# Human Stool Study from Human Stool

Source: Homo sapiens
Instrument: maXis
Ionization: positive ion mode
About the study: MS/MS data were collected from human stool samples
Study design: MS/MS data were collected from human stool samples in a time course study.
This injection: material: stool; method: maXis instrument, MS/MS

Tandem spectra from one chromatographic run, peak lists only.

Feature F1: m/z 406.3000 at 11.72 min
strong (>30%): 406.298 184.075
medium (5-30%): 261.068 221.049 119.087 227.040 151.007 183.115 404.272 169.013 197.042 207.036 239.064 134.962

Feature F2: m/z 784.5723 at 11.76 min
strong (>30%): 401.265 405.297 402.268
medium (5-30%): 403.271 406.299

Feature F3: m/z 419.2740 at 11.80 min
strong (>30%): 165.091
medium (5-30%): 419.269 166.092 149.100 136.091 180.104 182.006 197.135 149.129 312.959 160.122 175.058 417.225 210.127

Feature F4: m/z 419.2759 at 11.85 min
strong (>30%): 419.277 165.088
medium (5-30%): 359.251 353.175 375.278 174.988 189.003 150.155 367.151 375.243 213.056 123.052 239.092 253.038

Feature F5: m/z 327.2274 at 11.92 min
strong (>30%): 327.225
medium (5-30%): 285.174 264.277 156.155 189.119 212.882 133.096 245.873 177.160 251.922 162.107 183.112 230.869 239.098

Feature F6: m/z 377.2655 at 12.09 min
strong (>30%): 377.265
medium (5-30%): 113.060 295.260 153.021 335.192 334.164 155.993 154.996 189.007 199.002 267.082 277.249 375.276 121.102

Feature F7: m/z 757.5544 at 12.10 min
strong (>30%): 403.281 377.265
medium (5-30%): 404.283 378.268
weak (<5%): 405.284 125.021

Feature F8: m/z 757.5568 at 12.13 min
strong (>30%): 403.281 377.265
medium (5-30%): 404.283 378.266
weak (<5%): 405.288 125.021

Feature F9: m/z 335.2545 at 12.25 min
strong (>30%): 335.252
medium (5-30%): 185.011 174.991 277.248 168.871 198.995 123.107 149.028 229.038 161.059 315.167 179.134 275.239 333.282

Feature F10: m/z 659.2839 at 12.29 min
strong (>30%): 659.281
medium (5-30%): 301.140 377.261 335.257 302.141 378.258 381.286 347.290 309.258 302.713 584.257 582.241 193.122 394.087

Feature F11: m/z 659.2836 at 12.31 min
strong (>30%): 659.283 335.248 301.138
medium (5-30%): 381.294 377.272 309.258 302.142 386.406 385.715 255.150 146.916 223.141 205.052 169.108

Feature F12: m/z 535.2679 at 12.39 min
strong (>30%): 535.268
medium (5-30%): 507.271 311.219
weak (<5%): 395.080 476.254 463.278 312.160 477.260 272.935 413.092 508.280 448.265 209.080 447.213

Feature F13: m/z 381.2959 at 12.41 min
strong (>30%): 381.296
medium (5-30%): 113.059 225.184 379.283 119.089 303.261 239.200 319.129 95.052 136.084 203.181 95.083 242.277 194.814

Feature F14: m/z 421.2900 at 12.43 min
strong (>30%): 421.293 295.197 401.337
medium (5-30%): 156.140 177.092 144.082 146.979 137.060 189.001 178.092 170.995 165.091 211.145 131.049

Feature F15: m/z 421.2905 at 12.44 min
strong (>30%): 421.290
medium (5-30%): 361.268 177.097 173.012 400.338 313.197 138.065 137.095 237.113 76.018 191.194 95.083 331.222 212.154

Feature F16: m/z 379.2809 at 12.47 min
strong (>30%): 379.280
medium (5-30%): 113.060 377.273 297.275 119.086 245.225 299.309 128.067 209.088 190.858 304.285 325.194 295.180 318.221

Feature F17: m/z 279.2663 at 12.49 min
strong (>30%): 149.023
medium (5-30%): 121.029 207.883 107.088 150.022 149.134 134.094 111.043 251.144 121.104 119.084 183.018 96.984 185.062

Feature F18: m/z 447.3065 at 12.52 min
strong (>30%): 447.305
medium (5-30%): 151.073 165.089 445.278 444.276 173.016 387.285 149.095 191.105 137.098 166.096 177.163 64.921 151.043

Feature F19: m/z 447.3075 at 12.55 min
strong (>30%): 447.306
medium (5-30%): 165.092 387.281 135.115 149.098 151.074
weak (<5%): 388.289 177.091 95.085 444.280 191.104 379.273 312.720 115.073

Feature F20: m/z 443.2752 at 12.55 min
strong (>30%): 121.105 383.253 443.278 165.091 135.117 441.323 147.119 161.130 123.118 219.175 149.138 163.150 287.272 440.317

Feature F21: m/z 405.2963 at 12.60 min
strong (>30%): 405.294 360.323
medium (5-30%): 403.283 361.327 223.053 359.132 179.068 129.023 243.045 205.796 209.036 244.212 262.251 374.308

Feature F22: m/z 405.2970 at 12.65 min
strong (>30%): 405.296
medium (5-30%): 360.322 403.277
weak (<5%): 361.334 321.209 137.061 323.294 151.151 165.028 209.120 132.089 165.054 330.217 114.063

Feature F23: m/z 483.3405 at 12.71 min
strong (>30%): 483.343 278.961
medium (5-30%): 290.962 320.265 317.972 319.258 315.004 335.004 280.967 195.063 284.938 296.948 481.356 187.065

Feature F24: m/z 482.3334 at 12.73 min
strong (>30%): 482.333
medium (5-30%): 319.258 226.928 187.073 403.074 304.975 296.971 479.344 227.108 343.024 354.036 297.977 298.954 243.942

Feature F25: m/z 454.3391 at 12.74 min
strong (>30%): 454.340
medium (5-30%): 305.281 172.053 301.131 165.090 174.058 215.019 124.942 305.333 417.372 172.081 221.107 133.973 306.288

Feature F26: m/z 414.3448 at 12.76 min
strong (>30%): 151.075 191.106
medium (5-30%): 152.079 205.118 177.091 255.210 123.082 174.990 192.108 165.090 273.220
weak (<5%): 199.002 161.136 189.007

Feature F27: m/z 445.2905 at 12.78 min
strong (>30%): 445.291 385.266
medium (5-30%): 165.092 386.272 174.141 91.057 121.101 163.147 443.345 329.986 124.083 151.075 293.025 154.097

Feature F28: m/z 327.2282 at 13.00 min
strong (>30%): 327.231
medium (5-30%): 215.889 217.890 237.892 233.896 325.213 261.893 230.883 245.879 243.886 95.087 133.107 144.989 215.182

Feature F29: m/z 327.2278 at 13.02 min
strong (>30%): 327.227
medium (5-30%): 233.895 192.872 325.212 220.867 240.872 238.880 211.874 212.885 235.899 230.863 261.897 193.864 232.885

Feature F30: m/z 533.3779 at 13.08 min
strong (>30%): 407.309 533.381 408.313
medium (5-30%): 270.956 272.972 316.991 249.056 404.337 282.983 479.397 101.062 201.157 383.205 397.219

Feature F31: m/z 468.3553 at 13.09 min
strong (>30%): 468.356
medium (5-30%): 186.064 466.240 295.156 305.277 150.138 96.094 145.103 284.289 205.103 280.085 431.817 259.170 330.235

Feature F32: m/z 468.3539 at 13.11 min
strong (>30%): 468.356 186.063
medium (5-30%): 305.279 189.004 306.296 191.147 313.143 149.149 151.097 278.215 320.110 323.168 335.709 185.005

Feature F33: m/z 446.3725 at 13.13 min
strong (>30%): 165.091 428.363 205.119
medium (5-30%): 203.106 166.095 164.082 429.363 191.107 192.105 177.090 175.112 121.105 203.145 136.087

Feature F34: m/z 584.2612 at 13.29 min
strong (>30%): 299.138
medium (5-30%): 286.127 300.139 297.122 209.131 165.097 584.253 227.114 287.135 301.156 271.149 366.259 147.119 581.381

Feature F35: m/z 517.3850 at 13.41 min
strong (>30%): 517.381
medium (5-30%): 515.342 160.079 179.108 515.384 372.085 514.499 248.057 375.328 240.095 139.031 183.122 385.352 405.053

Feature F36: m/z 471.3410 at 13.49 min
strong (>30%): 471.341
medium (5-30%): 469.385 469.352 104.074 361.185 369.264 189.004 210.098 148.073 299.261 194.994 231.122 131.001 141.063

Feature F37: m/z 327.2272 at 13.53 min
strong (>30%): 327.228
medium (5-30%): 192.869 243.880 325.210 239.871 284.297 193.883 215.887 115.968 325.328 217.883 97.104 245.210 139.113

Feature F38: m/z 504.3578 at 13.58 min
strong (>30%): 347.173 235.054
medium (5-30%): 348.177 146.061 399.015 502.365 459.297 236.065 462.129 148.007 155.002 266.923 280.294 358.334

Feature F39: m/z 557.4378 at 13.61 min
strong (>30%): 557.437
medium (5-30%): 479.253 270.280 555.387 185.192 497.276 515.286 137.032 275.002 125.086 499.417 215.089 137.060
weak (<5%): 224.013

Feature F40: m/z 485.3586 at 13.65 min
strong (>30%): 485.356
medium (5-30%): 483.341 483.378 320.035 303.087 439.384 190.049 113.078 45.967 235.909 151.075 202.094 261.158 135.115

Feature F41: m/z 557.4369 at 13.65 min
strong (>30%): 557.436
medium (5-30%): 284.294 424.193 123.118 200.157 183.207 466.305
weak (<5%): 328.194 95.083 374.308 398.039 413.260 389.433 252.268

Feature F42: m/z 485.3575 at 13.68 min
strong (>30%): 485.360
medium (5-30%): 483.354 483.400 325.210 151.078 166.054 176.989 167.139 203.178 482.467 121.099 344.230 165.091 191.141

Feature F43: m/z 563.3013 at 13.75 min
strong (>30%): 563.299
medium (5-30%): 447.212 448.215 535.300 280.125 461.236 547.502 437.266 264.262 517.252 435.252 537.277 547.260 253.256

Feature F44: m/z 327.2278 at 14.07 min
strong (>30%): 327.228
medium (5-30%): 116.971 261.886 222.860 210.887 233.901 256.261 325.212 238.874 243.884 205.890 256.890 217.896 192.874

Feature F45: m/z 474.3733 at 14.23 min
strong (>30%): 474.372 400.354 456.361
medium (5-30%): 457.367 365.312 458.359 214.154 167.071 123.115 187.148 142.071 179.180 325.348 196.111

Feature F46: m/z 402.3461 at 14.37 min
strong (>30%): 137.060 177.092 402.350 163.076 138.064 136.053
medium (5-30%): 97.119 150.064 191.104 178.094 121.065 359.199 199.006 359.288

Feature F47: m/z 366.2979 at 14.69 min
strong (>30%): 187.121
medium (5-30%): 183.185 327.222 200.146 200.125 213.157 290.149 126.837 133.063 185.172 102.126 181.094 184.170 200.100

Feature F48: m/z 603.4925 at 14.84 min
strong (>30%): 603.496 321.237
medium (5-30%): 322.243 316.704 601.500 116.075 321.116 333.120 323.242 304.312 561.995 222.740 442.956 322.742

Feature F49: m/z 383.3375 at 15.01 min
strong (>30%): 383.338 187.120
medium (5-30%): 186.115 381.322 197.100 199.121 137.129 368.319 301.106 190.996 214.255 109.103 283.166 225.156

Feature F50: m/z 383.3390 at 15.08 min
strong (>30%): 383.337 187.120
medium (5-30%): 213.137 381.328 368.320 186.117 200.126 173.112 140.007 214.258 337.363 64.060 175.118 214.139

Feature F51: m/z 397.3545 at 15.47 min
strong (>30%): 397.354 187.124
medium (5-30%): 199.024 304.347 383.348 185.013 193.125 174.995 162.969 170.997 382.326 307.194 213.038 188.032

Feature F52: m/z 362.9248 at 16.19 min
strong (>30%): 158.962 226.949
medium (5-30%): 319.167 160.975 90.978 164.118 167.994 137.875 154.154 306.275 361.135 159.968 317.256 214.122

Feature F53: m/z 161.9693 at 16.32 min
strong (>30%): 116.972 126.968
medium (5-30%): 98.964 97.969 118.966 100.962 107.058 130.933 114.975 113.960 150.953 149.985 120.966 128.963

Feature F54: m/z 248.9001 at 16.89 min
strong (>30%): 115.961 133.970
medium (5-30%): 124.086 209.955 113.961 151.984 162.906 224.928 219.871 153.049 194.956 179.874 199.043 134.990

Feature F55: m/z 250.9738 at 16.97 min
strong (>30%): 115.961 133.970
medium (5-30%): 113.963 219.874 243.877 97.988 167.916 206.917 91.059 131.973 173.068 188.916 208.945 177.903
